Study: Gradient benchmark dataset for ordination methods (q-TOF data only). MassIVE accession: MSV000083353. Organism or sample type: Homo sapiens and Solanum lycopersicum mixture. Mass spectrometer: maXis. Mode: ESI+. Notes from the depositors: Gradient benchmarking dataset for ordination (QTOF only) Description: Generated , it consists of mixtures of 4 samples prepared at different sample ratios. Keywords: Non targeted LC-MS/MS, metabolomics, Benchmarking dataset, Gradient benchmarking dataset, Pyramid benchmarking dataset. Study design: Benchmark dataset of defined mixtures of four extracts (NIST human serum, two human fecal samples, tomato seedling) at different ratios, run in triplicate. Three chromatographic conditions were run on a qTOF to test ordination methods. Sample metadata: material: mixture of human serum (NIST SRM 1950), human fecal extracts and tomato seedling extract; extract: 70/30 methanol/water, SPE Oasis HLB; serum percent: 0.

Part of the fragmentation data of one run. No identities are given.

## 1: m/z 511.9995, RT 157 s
	87.0417 <6>
	89.0591 <31>
	102.0676 <13>
	124.0790 <7>
	131.0705 <7>
	133.0856 <100>
	144.0781 <5>
	146.0937 <10>
	166.0892 <6>
	177.1127 <57>
	178.1147 <5>
	199.0941 <5>
	221.1373 <14>
	251.0827 <5>
	277.0983 <7>
	283.1762 <8>
	287.1479 <6>
	305.1584 <9>
	349.1864 <12>
	367.1425 <24>
	368.1470 <5>
	393.2114 <19>
	437.2350 <15>
	481.2635 <13>
	507.2778 <6>

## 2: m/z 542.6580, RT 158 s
	89.0610 <8>
	133.0851 <35>
	144.0766 <25>
	147.0386 <12>
	166.0904 <22>
	177.1126 <33>
	188.1035 <18>
	207.0531 <7>
	218.0988 <8>
	221.1391 <13>
	233.0723 <7>
	251.0813 <10>
	277.0973 <11>
	540.6281 <95>
	540.9614 <100>

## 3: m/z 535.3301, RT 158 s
	89.0594 <23>
	133.0854 <100>
	134.0896 <9>
	144.0769 <34>
	152.0603 <12>
	161.0643 <10>
	166.0904 <19>
	174.0721 <13>
	177.1116 <90>
	188.1031 <23>
	196.0856 <12>
	199.0934 <9>
	210.1152 <13>
	221.1384 <25>
	251.0823 <11>
	283.1770 <20>
	287.1457 <10>
	331.1739 <8>
	349.1801 <8>
	375.2008 <10>
	393.2069 <10>
	419.2283 <10>
	435.2207 <11>
	437.2353 <10>
	479.2473 <9>
	481.2641 <10>
	525.2889 <13>

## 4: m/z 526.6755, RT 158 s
	89.0592 <34>
	102.0669 <14>
	107.0467 <8>
	124.0816 <11>
	133.0858 <100>
	134.0891 <7>
	144.0774 <10>
	146.0940 <6>
	166.0907 <8>
	168.1082 <6>
	177.1121 <61>
	178.1162 <6>
	188.0711 <7>
	199.0917 <6>
	221.1401 <15>
	236.1057 <7>
	251.0784 <7>
	277.0970 <7>
	283.1761 <9>
	294.1133 <14>
	295.1168 <14>
	305.1577 <9>
	331.1757 <7>
	349.1825 <15>
	393.2108 <16>
	401.1766 <10>
	437.2342 <9>
	481.2610 <19>

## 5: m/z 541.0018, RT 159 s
	89.0592 <25>
	133.0849 <100>
	144.0759 <36>
	147.0385 <12>
	160.0446 <12>
	166.0903 <20>
	174.0731 <14>
	177.1116 <73>
	188.1029 <18>
	221.1386 <24>
	251.0804 <18>
	277.0963 <16>
	375.1977 <11>
	393.2072 <11>
	437.2369 <13>
	525.2879 <14>

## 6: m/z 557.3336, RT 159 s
	89.0586 <9>
	133.0860 <40>
	144.0764 <30>
	160.0463 <8>
	166.0907 <21>
	177.1116 <39>
	188.1033 <23>
	199.0945 <8>
	210.1170 <13>
	221.1379 <13>
	251.0815 <10>
	277.0961 <8>
	555.3033 <100>
	555.6375 <94>

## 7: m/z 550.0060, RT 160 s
	89.0589 <28>
	133.0850 <100>
	134.0907 <9>
	144.0777 <41>
	152.0596 <12>
	156.0779 <9>
	166.0907 <24>
	174.0738 <11>
	175.0949 <8>
	177.1126 <92>
	178.1144 <8>
	188.1044 <23>
	196.0846 <9>
	199.0948 <10>
	207.0556 <7>
	210.1173 <13>
	221.1405 <28>
	232.1304 <9>
	277.0966 <9>
	283.1766 <15>
	287.1446 <7>
	331.1749 <10>
	375.1993 <9>
	391.1976 <7>
	393.2076 <9>
	481.2630 <11>
	525.2852 <8>

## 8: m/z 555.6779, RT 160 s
	89.0594 <28>
	102.0684 <15>
	133.0858 <100>
	144.0766 <42>
	166.0912 <40>
	177.1129 <76>
	182.0591 <15>
	188.1034 <37>
	210.1149 <16>
	221.1389 <31>
	251.0788 <18>
	283.1780 <15>

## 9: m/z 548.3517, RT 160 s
	89.0591 <25>
	102.0672 <18>
	124.0795 <9>
	133.0856 <100>
	134.0888 <8>
	144.0785 <9>
	146.0941 <8>
	156.0764 <15>
	166.0911 <14>
	174.0738 <7>
	175.0945 <5>
	177.1126 <61>
	188.1028 <13>
	210.1155 <5>
	221.1385 <17>
	239.1498 <5>
	243.1218 <5>
	251.0833 <4>
	283.1763 <7>
	331.1750 <7>
	347.1697 <4>
	375.1975 <4>
	393.2133 <5>
	435.2212 <5>
	437.2343 <5>
	479.2476 <6>
	510.3319 <4>
	525.2908 <4>
	528.3441 <4>
	546.3542 <9>

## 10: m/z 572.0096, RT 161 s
	89.0592 <14>
	133.0856 <60>
	144.0761 <31>
	147.0392 <10>
	166.0893 <23>
	177.1131 <38>
	188.1043 <20>
	221.1384 <9>
	251.0804 <12>
	277.0967 <8>
	283.1732 <8>
	555.3031 <8>
	569.9801 <100>
	570.3142 <98>

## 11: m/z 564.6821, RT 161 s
	89.0591 <24>
	131.0688 <7>
	133.0852 <100>
	134.0882 <6>
	144.0765 <19>
	166.0897 <22>
	174.0730 <7>
	175.0959 <8>
	177.1119 <83>
	178.1153 <8>
	188.1034 <18>
	196.0856 <10>
	199.0943 <9>
	210.1168 <11>
	221.1390 <25>
	239.1503 <6>
	283.1765 <19>
	287.1487 <7>
	331.1743 <6>
	375.1984 <7>
	419.2222 <8>
	435.2212 <6>
	437.2376 <6>
	479.2475 <7>
	481.2641 <8>
	525.2920 <9>

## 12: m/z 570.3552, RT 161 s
	89.0585 <23>
	102.0681 <10>
	133.0862 <100>
	134.0910 <9>
	144.0772 <27>
	146.0947 <13>
	166.0895 <18>
	177.1124 <68>
	188.1022 <22>
	210.1160 <12>
	221.1399 <27>
	283.1767 <10>
	481.2625 <11>
	525.2856 <11>

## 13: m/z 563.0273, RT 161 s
	87.0439 <10>
	89.0589 <30>
	102.0673 <19>
	111.0737 <4>
	124.0813 <13>
	131.0711 <6>
	133.0855 <100>
	134.0887 <8>
	144.0769 <8>
	146.0947 <7>
	155.0987 <4>
	159.1037 <5>
	166.0893 <5>
	174.0721 <4>
	175.0981 <5>
	177.1122 <65>
	178.1141 <4>
	188.1049 <11>
	210.1167 <7>
	221.1387 <16>
	239.1469 <9>
	243.1211 <4>
	265.1674 <5>
	283.1792 <11>
	287.1483 <4>
	309.1889 <4>
	331.1731 <3>
	375.1967 <4>
	393.2093 <3>
	435.2159 <5>
	437.2376 <5>
	463.2468 <4>
	525.2868 <3>

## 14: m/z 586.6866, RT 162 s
	89.0585 <17>
	133.0853 <60>
	144.0766 <38>
	160.0455 <9>
	166.0907 <28>
	177.1124 <59>
	188.1037 <29>
	210.1161 <12>
	221.1372 <16>
	251.0806 <10>
	569.3137 <9>
	584.6544 <89>
	584.9889 <100>

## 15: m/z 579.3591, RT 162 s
	87.0444 <5>
	89.0593 <18>
	102.0658 <14>
	124.0803 <12>
	131.0696 <7>
	133.0851 <100>
	134.0873 <10>
	144.0762 <20>
	146.0932 <7>
	166.0907 <11>
	174.0726 <5>
	175.0968 <10>
	177.1118 <62>
	178.1160 <5>
	188.1033 <11>
	196.0831 <5>
	199.0916 <6>
	210.1149 <5>
	221.1384 <26>
	239.1481 <6>
	271.0606 <8>
	283.1758 <15>
	287.1485 <6>
	331.1717 <5>
	349.1842 <5>
	419.2286 <5>
	435.2183 <6>
	479.2446 <5>
	569.3149 <6>

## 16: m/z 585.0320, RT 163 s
	89.0585 <22>
	102.0664 <18>
	124.0810 <13>
	133.0859 <100>
	134.0894 <8>
	144.0769 <28>
	146.0934 <9>
	166.0904 <21>
	177.1115 <60>
	178.1161 <8>
	188.1034 <11>
	210.1172 <8>
	221.1384 <16>
	349.1847 <9>
	393.2107 <12>
	437.2344 <12>
	481.2619 <11>
	525.2916 <10>
	569.3197 <12>

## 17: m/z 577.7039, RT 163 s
	80.0521 <4>
	87.0424 <7>
	89.0588 <27>
	102.0675 <14>
	111.0726 <4>
	117.0899 <6>
	124.0807 <7>
	131.0703 <5>
	133.0855 <100>
	134.0907 <6>
	144.0772 <10>
	146.0935 <5>
	159.1002 <4>
	166.0918 <5>
	175.0972 <4>
	177.1122 <50>
	178.1159 <6>
	188.1037 <5>
	196.0860 <3>
	210.1190 <3>
	221.1389 <10>
	222.1428 <4>
	239.1495 <3>
	240.1077 <2>
	265.1665 <3>
	271.0574 <4>
	283.1751 <10>
	327.1993 <2>
	331.1740 <5>
	349.1816 <2>
	393.2136 <2>
	435.2101 <2>
	437.2473 <2>
	479.2422 <2>
	481.2621 <4>
	569.3143 <2>

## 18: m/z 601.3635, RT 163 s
	89.0586 <22>
	102.0669 <12>
	133.0858 <100>
	144.0768 <36>
	146.0934 <10>
	166.0899 <30>
	177.1125 <71>
	178.1158 <10>
	188.1040 <23>
	199.0948 <9>
	210.1172 <13>
	221.1387 <25>
	331.1726 <9>
	393.2137 <10>
	437.2335 <11>
	525.2852 <9>
	569.3168 <12>
	599.3297 <55>
	599.6647 <56>

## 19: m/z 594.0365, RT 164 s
	87.0429 <7>
	89.0593 <33>
	102.0669 <14>
	115.0764 <4>
	117.0909 <6>
	124.0798 <9>
	131.0689 <5>
	133.0855 <100>
	134.0885 <6>
	144.0777 <11>
	146.0955 <6>
	155.0981 <5>
	166.0889 <10>
	175.0959 <5>
	177.1126 <63>
	178.1163 <4>
	188.1027 <15>
	196.0836 <4>
	210.1176 <5>
	221.1386 <18>
	239.1509 <7>
	283.1778 <9>
	287.1448 <6>
	299.1748 <6>
	300.1828 <8>
	309.1899 <3>
	331.1700 <4>
	345.1838 <7>
	375.1993 <6>
	468.1662 <4>
	470.2643 <11>
	481.2611 <4>
	507.2765 <3>
	525.2821 <4>
	569.3130 <4>

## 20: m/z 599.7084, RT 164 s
	89.0590 <24>
	102.0671 <17>
	124.0798 <10>
	133.0853 <100>
	144.0774 <22>
	146.0931 <9>
	166.0897 <16>
	175.0942 <9>
	177.1119 <67>
	188.1037 <18>
	210.1162 <8>
	221.1380 <20>
	232.1290 <7>
	239.1500 <6>
	243.1236 <6>
	283.1769 <11>
	287.1494 <6>
	349.1833 <7>
	393.2088 <11>
	437.2383 <8>
	481.2632 <13>
	525.2847 <9>
	569.3140 <13>

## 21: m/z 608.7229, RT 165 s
	87.0442 <10>
	89.0592 <26>
	102.0658 <10>
	113.0610 <4>
	115.0751 <3>
	117.0911 <5>
	124.0794 <8>
	131.0692 <4>
	133.0855 <100>
	134.0886 <6>
	144.0779 <10>
	146.0937 <6>
	155.1000 <3>
	166.0901 <7>
	175.0961 <4>
	177.1125 <69>
	178.1150 <4>
	180.1021 <21>
	188.1022 <6>
	196.0868 <4>
	199.0938 <4>
	210.1177 <4>
	221.1399 <18>
	232.1315 <2>
	239.1475 <6>
	283.1768 <8>
	299.1759 <4>
	303.1718 <6>
	317.1479 <4>
	330.0997 <6>
	331.1749 <4>
	391.1949 <3>
	393.2102 <3>
	435.2173 <3>
	567.2974 <3>
	569.3160 <4>

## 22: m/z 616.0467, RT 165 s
	89.0595 <27>
	102.0664 <9>
	124.0806 <14>
	131.0701 <7>
	133.0854 <100>
	134.0907 <9>
	144.0767 <22>
	146.0910 <9>
	155.0990 <7>
	166.0913 <15>
	175.0972 <9>
	177.1116 <79>
	178.1158 <9>
	188.1033 <29>
	199.0944 <9>
	210.1166 <9>
	221.1384 <28>
	243.1206 <7>
	283.1758 <13>
	305.1599 <8>
	349.1890 <9>
	393.2115 <8>
	437.2366 <15>
	479.2363 <8>
	481.2603 <12>
	525.2910 <12>
	569.3152 <10>
	613.3409 <11>
	614.0079 <11>
	614.3505 <13>

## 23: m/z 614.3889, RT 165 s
	89.0593 <27>
	102.0689 <10>
	117.0922 <7>
	124.0792 <13>
	133.0854 <100>
	134.0892 <10>
	144.0769 <19>
	146.0928 <13>
	166.0913 <14>
	175.0968 <8>
	177.1123 <66>
	178.1172 <11>
	188.1046 <17>
	199.0937 <6>
	210.1153 <8>
	221.1390 <23>
	232.1324 <8>
	265.1644 <8>
	283.1751 <14>
	309.1900 <6>
	331.1729 <9>
	349.1855 <8>
	393.2059 <13>
	437.2375 <10>
	481.2617 <13>
	525.2902 <6>
	567.2965 <9>
	569.3098 <7>

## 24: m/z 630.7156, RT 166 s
	89.0606 <18>
	102.0678 <12>
	133.0857 <100>
	134.0905 <7>
	144.0765 <30>
	146.0949 <9>
	166.0898 <19>
	175.0977 <7>
	177.1127 <68>
	182.0581 <9>
	188.1034 <22>
	210.1176 <18>
	221.1377 <23>
	232.1326 <8>
	243.1236 <9>
	265.1674 <7>
	283.1789 <9>
	393.2122 <9>
	437.2354 <10>
	481.2642 <10>
	569.3185 <8>
	613.3381 <10>
	628.6757 <16>
	629.0123 <28>

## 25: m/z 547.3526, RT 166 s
	126.0894 <2>
	180.1017 <2>
	225.1390 <8>
	239.1555 <3>
	243.1484 <1>
	255.1501 <3>
	271.1455 <8>
	272.1521 <39>
	273.1545 <7>
	283.1458 <2>
	297.1600 <33>
	298.1673 <100>
	299.1744 <19>
	300.1781 <3>
	397.2414 <2>
	404.2375 <1>
	406.2057 <1>
	420.2302 <3>
	421.2389 <2>
	422.2427 <52>
	423.2498 <18>
	424.2515 <5>
	425.2663 <1>
	494.0134 <1>
	545.3149 <4>

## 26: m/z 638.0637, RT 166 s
	89.0605 <15>
	102.0643 <9>
	115.0737 <5>
	117.0891 <9>
	124.0816 <5>
	133.0854 <100>
	134.0898 <5>
	144.0759 <13>
	146.0936 <7>
	166.0927 <13>
	175.0970 <6>
	177.1130 <81>
	178.1124 <8>
	180.1021 <7>
	188.1034 <11>
	196.0904 <5>
	199.0926 <10>
	210.1125 <7>
	221.1387 <23>
	222.1376 <6>
	243.1199 <8>
	283.1747 <13>
	303.1293 <5>
	309.1927 <6>
	331.1712 <7>
	349.1838 <6>
	375.2009 <5>
	393.2064 <7>
	419.2296 <6>
	435.2298 <7>
	479.2373 <7>
	507.2719 <6>
	569.3256 <6>
	595.3345 <6>
	602.0295 <11>
	613.3356 <7>

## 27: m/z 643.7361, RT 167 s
	89.0598 <25>
	102.0710 <13>
	124.0796 <12>
	131.0695 <8>
	133.0854 <92>
	134.0919 <10>
	144.0781 <33>
	146.0949 <24>
	166.0943 <22>
	177.1121 <100>
	188.1042 <21>
	199.0903 <10>
	221.1396 <26>
	232.1305 <8>
	239.1490 <13>
	254.1422 <11>
	283.1795 <10>
	303.1746 <8>
	331.1742 <12>
	393.2069 <9>
	435.2152 <9>
	437.2370 <18>
	463.2506 <13>
	479.2488 <9>
	481.2590 <13>
	569.3144 <10>
	602.0221 <20>
	613.3481 <14>

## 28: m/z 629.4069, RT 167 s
	89.0580 <22>
	102.0673 <10>
	107.0502 <8>
	124.0800 <7>
	131.0677 <9>
	133.0845 <100>
	134.0883 <11>
	144.0744 <14>
	146.0922 <15>
	165.0559 <8>
	175.0957 <12>
	177.1110 <57>
	178.1133 <8>
	187.1111 <8>
	188.1035 <17>
	199.0909 <8>
	210.1140 <11>
	218.0955 <7>
	221.1399 <18>
	229.0904 <8>
	265.1630 <12>
	283.1746 <29>
	287.1499 <7>
	321.1734 <8>
	347.1711 <7>
	349.1675 <9>
	393.2130 <8>
	400.1550 <10>
	437.2361 <8>
	466.2328 <11>
	481.2505 <11>
	525.2897 <7>
	569.3063 <12>
	595.3332 <7>
	613.3362 <9>
	627.2692 <10>

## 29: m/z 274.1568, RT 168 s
	79.0564 <1>
	82.0625 <1>
	103.0541 <1>
	105.0679 <6>
	106.0744 <3>
	108.0435 <1>
	112.0751 <1>
	115.0537 <21>
	116.0557 <3>
	119.0488 <4>
	122.0955 <1>
	123.0442 <14>
	124.1142 <2>
	131.0465 <2>
	133.0642 <17>
	134.0723 <1>
	136.0783 <1>
	143.0495 <14>
	144.0537 <4>
	147.0438 <20>
	148.0468 <3>
	150.0931 <4>
	151.0990 <6>
	152.1062 <6>
	157.0765 <2>
	161.0609 <19>
	162.0643 <2>
	171.0447 <16>
	172.0478 <3>
	189.0546 <100>
	190.0576 <13>
	191.0589 <3>
	227.0810 <2>
	243.1097 <1>
	257.0970 <2>
	272.1374 <1>

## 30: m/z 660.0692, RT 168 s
	89.0594 <42>
	102.0701 <9>
	115.0727 <9>
	117.0903 <10>
	133.0860 <100>
	144.0745 <13>
	166.0888 <17>
	175.1011 <9>
	177.1110 <62>
	180.1019 <9>
	182.0603 <7>
	188.1037 <25>
	210.1181 <21>
	219.1246 <7>
	221.1395 <16>
	239.1476 <11>
	243.1232 <12>
	256.0997 <7>
	283.1785 <19>
	331.1808 <14>
	347.1629 <8>
	349.1795 <8>
	393.2078 <16>
	394.1816 <8>
	419.2246 <16>
	525.2873 <9>
	569.3095 <9>
	602.0240 <11>
	613.3477 <10>
	657.3818 <9>
	658.0228 <11>

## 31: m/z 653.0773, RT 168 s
	87.0420 <14>
	89.0591 <32>
	90.0599 <5>
	91.0755 <5>
	102.0664 <9>
	113.0601 <9>
	117.0877 <6>
	120.0826 <11>
	124.0652 <4>
	133.0858 <100>
	134.0884 <16>
	144.0766 <13>
	146.0926 <8>
	159.1017 <5>
	166.0888 <6>
	168.1043 <4>
	177.1115 <59>
	178.1194 <5>
	185.1325 <5>
	221.1420 <14>
	222.1373 <5>
	223.1502 <5>
	239.1551 <9>
	241.1414 <5>
	283.1758 <22>
	309.1878 <6>
	313.1589 <5>
	343.1669 <5>
	345.1872 <6>
	381.1770 <5>
	424.1426 <6>
	437.2362 <5>
	455.1610 <5>
	460.1733 <5>
	651.2426 <7>
	651.3432 <5>

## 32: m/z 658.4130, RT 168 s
	84.0812 <7>
	87.0429 <14>
	89.0607 <25>
	113.0561 <7>
	124.0809 <7>
	131.0641 <8>
	133.0862 <100>
	137.0572 <10>
	144.0804 <13>
	151.0404 <8>
	166.0867 <13>
	175.0922 <9>
	177.1123 <52>
	190.1244 <8>
	195.1355 <6>
	221.1387 <21>
	227.0961 <7>
	263.1395 <9>
	265.1649 <10>
	283.1746 <13>
	300.1425 <8>
	303.1693 <9>
	323.0993 <7>
	324.1132 <8>
	329.1868 <18>
	337.2052 <7>
	339.1728 <7>
	375.1990 <9>
	393.2092 <10>
	410.1710 <7>
	481.2714 <12>
	502.2521 <8>
	524.2730 <6>
	525.2826 <9>
	551.3195 <9>
	569.3257 <11>

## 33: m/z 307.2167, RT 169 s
	105.0703 <5>
	107.0729 <3>
	108.0803 <4>
	109.0886 <2>
	110.0937 <4>
	119.0830 <2>
	122.0957 <89>
	123.0988 <7>
	126.0916 <5>
	136.1115 <4>
	147.0788 <1>
	164.1063 <18>
	165.0905 <3>
	180.1006 <4>
	182.1172 <100>
	183.1195 <14>
	218.8731 <1>
	234.1488 <1>
	247.1808 <21>
	248.1850 <5>
	253.1927 <1>

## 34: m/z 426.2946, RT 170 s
	122.0951 <6>
	126.0904 <2>
	134.0945 <1>
	136.1112 <1>
	137.0539 <2>
	144.0784 <1>
	150.0892 <3>
	165.0636 <1>
	165.0887 <1>
	166.0830 <2>
	177.0526 <2>
	178.0596 <1>
	178.0859 <5>
	180.0998 <4>
	189.1051 <2>
	227.1529 <3>
	241.1739 <3>
	251.1038 <1>
	255.2154 <2>
	270.1158 <1>
	271.1347 <1>
	272.1499 <6>
	283.1813 <1>
	285.1581 <2>
	286.1653 <4>
	299.1745 <2>
	300.1826 <12>
	301.0969 <1>
	301.1451 <2>
	301.1913 <100>
	302.1971 <15>
	303.1714 <4>
	335.0888 <2>
	339.2200 <2>
	391.1035 <1>
	410.3069 <2>

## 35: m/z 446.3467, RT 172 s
	100.0741 <5>
	107.0844 <2>
	119.0850 <2>
	123.0809 <2>
	128.0687 <5>
	140.1052 <4>
	147.1176 <4>
	149.1313 <3>
	156.1027 <7>
	157.1004 <3>
	159.1146 <3>
	161.0938 <3>
	161.1341 <25>
	162.1348 <4>
	163.1122 <4>
	165.0914 <3>
	179.1087 <2>
	213.1648 <3>
	215.1419 <2>
	253.1988 <5>
	255.2119 <13>
	256.2159 <3>
	271.2071 <51>
	272.2112 <12>
	273.2213 <27>
	274.2299 <4>
	381.2792 <13>
	383.2914 <6>
	410.3063 <4>
	411.3058 <2>
	412.3130 <3>
	428.2615 <5>
	428.3170 <100>
	429.3198 <39>
	430.3321 <73>
	431.3344 <14>

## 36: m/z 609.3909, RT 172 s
	119.0497 <2>
	123.0427 <2>
	126.0899 <4>
	138.0880 <2>
	166.0851 <5>
	180.1026 <19>
	181.1118 <2>
	182.0814 <2>
	259.1684 <2>
	285.1670 <2>
	287.1367 <3>
	291.1720 <3>
	301.0771 <2>
	303.1692 <3>
	317.1540 <2>
	318.1996 <2>
	319.1671 <3>
	327.0821 <2>
	358.1301 <2>
	358.1895 <4>
	359.1964 <62>
	360.2023 <18>
	407.1863 <2>
	422.1271 <2>
	465.1301 <2>
	482.1444 <11>
	483.1539 <6>
	484.1460 <2>
	484.2816 <100>
	485.2274 <3>
	485.2843 <30>
	486.2950 <4>
	590.3377 <2>
	607.2201 <2>
	607.2754 <2>
	607.3552 <3>

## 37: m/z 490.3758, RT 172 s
	107.0859 <2>
	123.0791 <2>
	135.0795 <27>
	135.1155 <2>
	136.0832 <2>
	145.0975 <2>
	147.0799 <9>
	147.1169 <5>
	149.0950 <12>
	150.0986 <2>
	159.1183 <4>
	161.0957 <2>
	161.1325 <30>
	162.1350 <3>
	163.1126 <2>
	173.1322 <3>
	199.1487 <2>
	213.1656 <2>
	215.1803 <3>
	253.1965 <3>
	255.2107 <34>
	256.2150 <7>
	271.2068 <2>
	273.2218 <100>
	274.2255 <21>
	275.2292 <2>
	365.2862 <2>
	383.2950 <10>
	384.3011 <3>
	395.2938 <9>
	396.2970 <2>
	412.3221 <32>
	413.3244 <11>
	443.3164 <19>
	444.3212 <5>
	472.3456 <4>

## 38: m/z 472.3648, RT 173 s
	105.0686 <6>
	109.0960 <5>
	119.0851 <7>
	121.1018 <5>
	123.0435 <4>
	135.0799 <31>
	145.0959 <8>
	147.0783 <22>
	147.1164 <19>
	149.0971 <28>
	159.1201 <6>
	161.1334 <28>
	162.1330 <8>
	163.1140 <5>
	173.1310 <4>
	187.1499 <5>
	189.1230 <6>
	215.1770 <6>
	253.1943 <9>
	255.2107 <39>
	256.2144 <12>
	257.0443 <11>
	258.0473 <5>
	271.2082 <4>
	273.2204 <100>
	274.1931 <4>
	274.2258 <21>
	301.1599 <4>
	315.0387 <5>
	377.1044 <6>
	378.1195 <4>
	383.3033 <4>
	395.2990 <8>
	412.3189 <24>
	413.3259 <11>
	443.3169 <7>

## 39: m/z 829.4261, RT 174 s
	120.0791 <3>
	133.0660 <2>
	136.0776 <2>
	137.0683 <2>
	146.0583 <5>
	147.0623 <2>
	155.0683 <2>
	181.0524 <2>
	188.0688 <2>
	200.1300 <2>
	206.0798 <2>
	209.1258 <2>
	210.1613 <2>
	225.0922 <2>
	250.1554 <100>
	251.1584 <21>
	265.1311 <2>
	282.1089 <3>
	293.1276 <5>
	294.1348 <2>
	309.1136 <2>
	310.1925 <11>
	311.1910 <2>
	312.2074 <5>
	313.2045 <2>
	317.1123 <2>
	329.1473 <2>
	338.1867 <14>
	339.1864 <3>
	356.1974 <8>
	357.2027 <2>
	434.1616 <2>
	446.2121 <2>
	474.1931 <4>
	723.3527 <4>
	811.3820 <2>

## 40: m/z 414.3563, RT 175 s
	105.0693 <24>
	112.0760 <100>
	123.0450 <30>
	124.1106 <30>
	130.0617 <25>
	135.1131 <26>
	147.1143 <24>
	149.0917 <30>
	149.1336 <28>
	159.1155 <19>
	161.1350 <87>
	173.1300 <24>
	174.1320 <32>
	179.0921 <20>
	180.1033 <22>
	187.1055 <20>
	190.0569 <19>
	202.1077 <23>
	209.0815 <29>
	219.1220 <19>
	224.1559 <36>
	230.1243 <19>
	237.1013 <24>
	255.1965 <18>
	272.2096 <21>
	285.0981 <18>
	329.1203 <19>
	376.4091 <20>
	381.1483 <19>
	396.3227 <35>
	397.3071 <19>
	402.1461 <18>
	412.2396 <19>
